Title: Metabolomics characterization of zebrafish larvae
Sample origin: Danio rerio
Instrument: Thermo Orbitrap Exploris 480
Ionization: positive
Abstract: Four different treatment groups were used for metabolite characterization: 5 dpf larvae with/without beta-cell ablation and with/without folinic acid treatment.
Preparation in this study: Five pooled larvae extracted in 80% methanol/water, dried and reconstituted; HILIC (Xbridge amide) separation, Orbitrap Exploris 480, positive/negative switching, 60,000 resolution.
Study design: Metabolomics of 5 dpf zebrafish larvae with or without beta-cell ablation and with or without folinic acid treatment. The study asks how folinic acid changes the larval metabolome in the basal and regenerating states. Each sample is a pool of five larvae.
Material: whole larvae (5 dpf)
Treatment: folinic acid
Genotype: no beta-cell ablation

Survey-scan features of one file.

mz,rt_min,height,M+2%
270.120,6.38,1.5e5,-
285.156,6.38,1.4e5,-
219.134,6.38,9.2e4,-
312.265,6.38,9.1e4,-
288.253,6.38,7.6e4,-
305.202,6.38,7.1e4,-
258.124,6.39,4.8e5,-
229.110,6.39,3.7e5,-
252.109,6.39,1.5e5,-
307.096,6.39,1.2e5,-
248.097,6.39,9.6e4,-
159.092,6.39,7.0e4,-
429.271,6.40,1.5e5,-
345.192,6.40,1.5e5,-
359.229,6.40,8.5e4,-
321.112,6.40,7.7e4,-
156.152,6.42,2.6e5,-
162.046,6.42,1.8e5,-
337.143,6.42,1.7e5,-
328.134,6.42,1.7e5,-
167.011,6.42,1.3e5,-
152.047,6.42,1.0e5,-
237.123,6.43,1.7e5,-
288.142,6.43,1.1e5,-
306.152,6.43,1.0e5,-
321.086,6.43,1.0e5,-
202.021,6.43,9.1e4,-
304.082,6.43,8.4e4,-
282.100,6.43,7.9e4,-
227.064,6.44,2.1e5,-
136.062,6.45,3.9e5,-
214.163,6.45,3.0e5,-
302.196,6.45,1.3e5,-
209.103,6.45,1.1e5,-
404.145,6.45,9.5e4,-
153.139,6.45,9.2e4,-
400.118,6.45,7.6e4,-
264.090,6.45,7.5e4,-
274.238,6.46,1.4e5,-
206.067,6.46,1.0e5,-
125.071,6.46,7.3e4,-
130.050,6.46,7.1e4,-
189.087,6.47,6.8e5,-
234.062,6.47,1.7e5,-
274.055,6.47,1.6e5,-
159.146,6.47,1.3e5,-
316.049,6.47,7.7e4,-
220.087,6.48,5.2e5,-
302.150,6.48,4.7e5,-
198.105,6.48,4.6e5,-
278.093,6.48,2.8e5,-
283.110,6.48,2.5e5,-
312.061,6.48,2.5e5,-
307.044,6.48,2.5e5,-
300.075,6.48,2.4e5,-
305.092,6.48,2.3e5,-
246.145,6.48,1.5e5,-
129.066,6.48,1.1e5,-
146.064,6.48,9.4e4,-
227.043,6.48,9.3e4,-
101.071,6.48,9.0e4,-
166.072,6.48,8.9e4,-
321.066,6.48,8.7e4,-
172.060,6.48,8.1e4,-
273.102,6.48,7.4e4,-
124.087,6.48,7.3e4,-
295.084,6.48,7.0e4,-
244.108,6.50,6.1e5,-
348.104,6.50,4.2e5,-
145.047,6.50,1.0e5,-
149.628,6.51,1.5e5,-
187.108,6.51,1.3e5,-
300.116,6.51,8.4e4,-
298.114,6.51,6.9e4,-
298.249,6.52,1.4e5,-
447.136,6.52,1.4e5,-
178.123,6.52,9.4e4,-
314.161,6.53,3.8e5,-
244.129,6.53,2.1e5,-
442.120,6.53,1.3e5,-
425.154,6.53,1.1e5,-
420.138,6.53,1.1e5,-
192.159,6.53,9.4e4,-
264.217,6.53,7.0e4,-
175.036,6.54,8.8e4,-
102.128,6.54,7.0e4,-
153.054,6.55,6.0e5,-
186.112,6.55,1.8e5,-
163.109,6.55,1.6e5,-
196.021,6.55,9.6e4,-
341.062,6.55,8.7e4,-
135.030,6.55,8.2e4,-
761.455,6.55,7.9e4,-
210.062,6.55,7.5e4,-
168.052,6.56,3.2e5,-
197.115,6.56,2.6e5,-
273.121,6.56,2.1e5,-
210.110,6.56,2.0e5,-
219.134,6.56,1.6e5,-
279.180,6.56,1.0e5,-
153.041,6.56,9.7e4,-
262.130,6.56,9.4e4,-
300.181,6.56,7.2e4,-
162.059,6.58,4.8e5,-
265.075,6.58,1.8e5,-
760.223,6.58,1.7e5,-
255.097,6.58,8.0e4,-
759.221,6.58,7.8e4,-
295.103,6.58,7.0e4,-
655.182,6.59,1.5e5,-
170.129,6.59,1.0e5,-
512.174,6.59,1.0e5,-
506.206,6.59,8.4e4,-
283.129,6.59,7.3e4,-
244.154,6.60,4.4e5,-
387.112,6.60,3.0e5,-
74.096,6.60,2.6e5,-
357.177,6.60,2.4e5,-
194.118,6.60,2.3e5,-
247.167,6.60,1.2e5,-
526.153,6.60,1.1e5,-
258.109,6.60,7.8e4,-
235.108,6.61,2.0e5,-
306.049,6.61,1.3e5,-
218.081,6.61,1.2e5,-
192.138,6.61,8.3e4,-
356.147,6.62,5.1e5,-
154.138,6.62,3.6e5,-
345.102,6.62,3.2e5,-
343.086,6.62,9.2e4,-
188.176,6.62,8.5e4,-
262.201,6.62,8.3e4,-
411.125,6.63,3.1e5,-
526.176,6.63,2.7e5,-
202.034,6.64,3.6e5,-
213.187,6.64,2.8e5,-
287.088,6.64,9.8e4,-
275.124,6.64,7.7e4,-
308.146,6.64,7.1e4,-
402.130,6.65,4.8e5,-
158.084,6.65,4.4e5,-
157.076,6.65,3.4e5,-
156.040,6.65,3.3e5,-
296.149,6.65,2.1e5,-
206.094,6.65,1.7e5,-
314.208,6.65,1.7e5,-
130.065,6.65,1.1e5,-
346.155,6.65,1.0e5,-
160.076,6.65,1.0e5,-
199.999,6.65,8.6e4,-
409.186,6.65,8.2e4,-
176.011,6.65,8.0e4,-
111.092,6.65,7.4e4,-
172.145,6.65,7.1e4,-
160.037,6.67,2.5e5,-
198.062,6.67,2.2e5,-
238.106,6.67,2.1e5,-
346.055,6.67,1.9e5,-
170.060,6.67,1.8e5,-
221.092,6.67,1.7e5,-
218.128,6.67,1.5e5,-
144.081,6.67,1.4e5,-
282.057,6.67,1.1e5,-
200.105,6.67,9.2e4,-
189.069,6.67,7.9e4,-
243.053,6.67,7.1e4,-
227.079,6.68,8.0e4,-
249.061,6.68,7.5e4,-
220.083,6.69,4.2e5,-
146.060,6.69,3.4e5,-
239.090,6.69,3.2e5,-
475.180,6.69,2.0e5,-
307.144,6.69,1.9e5,-
219.076,6.69,1.5e5,-
167.082,6.69,1.1e5,-
497.163,6.70,4.9e5,-
716.206,6.70,1.9e5,-
403.173,6.70,1.3e5,-
261.072,6.70,9.2e4,-
330.060,6.70,8.7e4,-
262.119,6.70,8.3e4,-
167.083,6.71,1.8e5,-
190.086,6.71,1.2e5,-
178.134,6.72,6.5e5,-
176.113,6.72,5.4e5,-
149.060,6.72,4.1e5,-
72.081,6.72,2.4e5,-
200.197,6.72,1.9e5,-
167.083,6.72,1.9e5,-
103.054,6.72,1.8e5,-
359.125,6.72,1.7e5,-
430.162,6.72,1.5e5,-
441.136,6.72,1.0e5,-
369.113,6.72,8.9e4,-
196.047,6.72,8.5e4,-
107.049,6.72,8.5e4,-
715.204,6.72,7.3e4,-
252.073,6.73,3.9e5,-
519.220,6.73,3.4e5,-
239.113,6.73,2.1e5,-
89.620,6.73,1.7e5,-
131.049,6.73,1.6e5,-
379.149,6.73,1.4e5,-
248.077,6.73,1.3e5,-
210.050,6.73,1.1e5,-
541.202,6.73,1.1e5,-
264.054,6.73,8.9e4,-
274.176,6.73,8.4e4,-
175.110,6.73,8.2e4,-
181.060,6.73,8.0e4,-
77.091,6.76,2.3e5,-
274.055,6.76,1.6e5,-
301.097,6.76,1.2e5,-
161.128,6.76,8.6e4,-
256.114,6.77,6.9e5,-
256.090,6.77,5.7e5,-
266.075,6.77,3.9e5,-
224.092,6.77,3.0e5,-
278.096,6.77,3.0e5,-
330.203,6.77,3.0e5,-
112.051,6.77,2.8e5,-
175.119,6.77,1.8e5,-
89.107,6.77,1.8e5,-
119.055,6.77,1.4e5,-
255.111,6.77,1.3e5,-
230.158,6.77,1.3e5,-
282.049,6.77,1.1e5,-
408.180,6.77,1.1e5,-
294.070,6.77,1.1e5,-
203.086,6.77,8.5e4,-
439.169,6.77,7.1e4,-
132.109,6.78,3.5e5,-
204.044,6.78,3.0e5,-
259.086,6.78,2.7e5,-
95.115,6.78,2.4e5,-
89.620,6.78,1.6e5,-
89.731,6.78,8.0e4,-
269.124,6.78,7.7e4,-
255.119,6.79,2.1e5,-
276.181,6.79,1.8e5,-
176.139,6.79,1.2e5,-
122.081,6.79,1.1e5,-
416.261,6.79,9.4e4,-
296.124,6.79,8.5e4,-
450.245,6.79,7.5e4,-
139.119,6.80,6.8e5,-
270.120,6.80,5.7e5,-
257.075,6.80,4.5e5,-
273.048,6.80,2.7e5,-
342.170,6.80,1.2e5,-
267.095,6.80,1.1e5,-
405.123,6.80,1.1e5,-
326.192,6.80,9.5e4,-
176.066,6.80,8.9e4,-
292.166,6.80,8.1e4,-
257.094,6.80,7.8e4,-
278.086,6.80,7.8e4,-
214.092,6.80,7.7e4,-
126.066,6.81,3.3e5,-
366.187,6.81,9.4e4,-
359.229,6.81,9.3e4,-
488.309,6.81,7.0e4,-
256.104,6.82,5.2e5,-
272.099,6.82,2.1e5,-
189.087,6.82,1.8e5,-
290.135,6.82,1.5e5,-
211.069,6.82,1.4e5,-
116.071,6.82,1.3e5,-
198.104,6.82,1.3e5,-
379.104,6.82,7.5e4,-
142.620,6.84,2.4e5,-
369.123,6.84,2.4e5,-
450.105,6.84,1.2e5,-
453.194,6.84,7.4e4,-
284.233,6.85,5.5e5,-
202.119,6.85,8.2e4,-
428.124,6.86,5.2e5,-
292.053,6.86,1.3e5,-
169.036,6.86,1.1e5,-
275.160,6.86,9.7e4,-
242.075,6.86,8.9e4,-
166.051,6.87,2.1e5,-
280.090,6.87,2.0e5,-
347.117,6.87,1.3e5,-
147.115,6.87,1.2e5,-
180.102,6.87,8.3e4,-
212.197,6.87,8.2e4,-
133.061,6.88,6.6e5,-
149.080,6.88,5.4e5,-
142.035,6.88,2.5e5,-
389.203,6.88,2.1e5,-
413.142,6.88,1.6e5,-
241.082,6.88,1.4e5,-
260.161,6.88,1.3e5,-
277.096,6.88,1.0e5,-
189.123,6.89,3.6e5,-
186.113,6.89,8.2e4,-
306.081,6.90,3.9e5,-
311.098,6.90,3.5e5,-
317.230,6.90,1.7e5,-
288.112,6.90,1.5e5,-
219.134,6.90,1.4e5,-
322.055,6.90,1.2e5,-
158.117,6.90,9.4e4,-
228.129,6.90,8.1e4,-
203.139,6.92,3.2e5,-
224.092,6.92,2.6e5,-
204.028,6.92,1.9e5,-
124.024,6.92,1.8e5,-
327.072,6.92,1.5e5,-
130.086,6.92,1.3e5,-
92.110,6.92,1.2e5,-
199.144,6.92,1.0e5,-
371.084,6.92,9.4e4,-
175.071,6.92,8.6e4,-
477.237,6.92,7.0e4,-
110.071,6.93,4.1e5,-
475.277,6.93,2.7e5,-
307.177,6.93,1.4e5,-
461.261,6.93,1.0e5,-
83.086,6.93,9.1e4,-
330.141,6.93,8.9e4,-
894.480,6.93,8.8e4,-
151.075,6.93,8.6e4,-
199.059,6.93,8.3e4,-
164.057,6.94,5.2e5,-
334.128,6.94,1.8e5,-
224.125,6.94,1.3e5,-
176.075,6.94,1.3e5,-
326.208,6.94,1.2e5,-
357.114,6.94,1.2e5,-
120.066,6.94,1.0e5,-
230.139,6.94,9.0e4,-
360.213,6.94,8.6e4,-
138.116,6.94,7.3e4,-
431.250,6.95,6.0e5,-
140.002,6.95,5.1e5,-
256.141,6.95,3.8e5,-
498.243,6.95,2.0e5,-
158.129,6.95,2.0e5,-
316.162,6.95,2.0e5,-
158.012,6.95,1.8e5,-
242.051,6.95,1.5e5,-
167.069,6.95,1.4e5,-
385.183,6.95,1.3e5,-
351.151,6.95,1.1e5,-
520.224,6.95,7.9e4,-
538.251,6.95,7.1e4,-
81.043,6.95,7.0e4,-
276.071,6.96,4.5e5,-
417.152,6.96,2.7e5,-
363.153,6.96,2.1e5,-
574.287,6.96,1.9e5,-
292.044,6.96,1.6e5,-
374.228,6.96,1.1e5,-
184.045,6.96,8.9e4,-
503.192,6.96,8.8e4,-
200.023,6.96,8.7e4,-
433.114,6.96,8.6e4,-
82.053,6.97,2.9e5,-
417.136,6.97,2.4e5,-
395.168,6.97,1.8e5,-
95.061,6.97,1.4e5,-
439.118,6.97,1.2e5,-
148.043,6.97,1.0e5,-
378.136,6.97,7.7e4,-
131.070,6.97,7.0e4,-
278.065,6.98,4.7e5,-
437.189,6.98,4.1e5,-
296.056,6.98,1.8e5,-
244.093,6.98,1.1e5,-
280.078,6.99,3.7e5,-
196.083,6.99,3.3e5,-
210.062,6.99,3.1e5,-
241.106,6.99,2.1e5,-
501.194,6.99,1.8e5,-
216.080,6.99,1.6e5,-
222.098,6.99,1.6e5,-
204.085,6.99,9.9e4,-
194.067,7.00,2.2e5,-
263.196,7.00,9.9e4,-
165.065,7.00,7.6e4,-
247.058,7.02,6.9e5,-
102.055,7.02,1.5e5,-
242.186,7.02,1.4e5,-
424.120,7.02,1.3e5,-
166.054,7.02,1.3e5,-
309.006,7.02,1.1e5,-
253.078,7.02,8.4e4,-
403.139,7.02,7.6e4,-
156.072,7.03,6.6e5,-
233.186,7.03,4.6e5,-
116.107,7.03,3.6e5,-
450.134,7.03,2.2e5,-
379.170,7.03,2.1e5,-
232.049,7.03,1.2e5,-
169.093,7.03,1.1e5,-
236.163,7.04,5.3e5,-
249.181,7.04,1.5e5,-
176.092,7.04,1.2e5,-
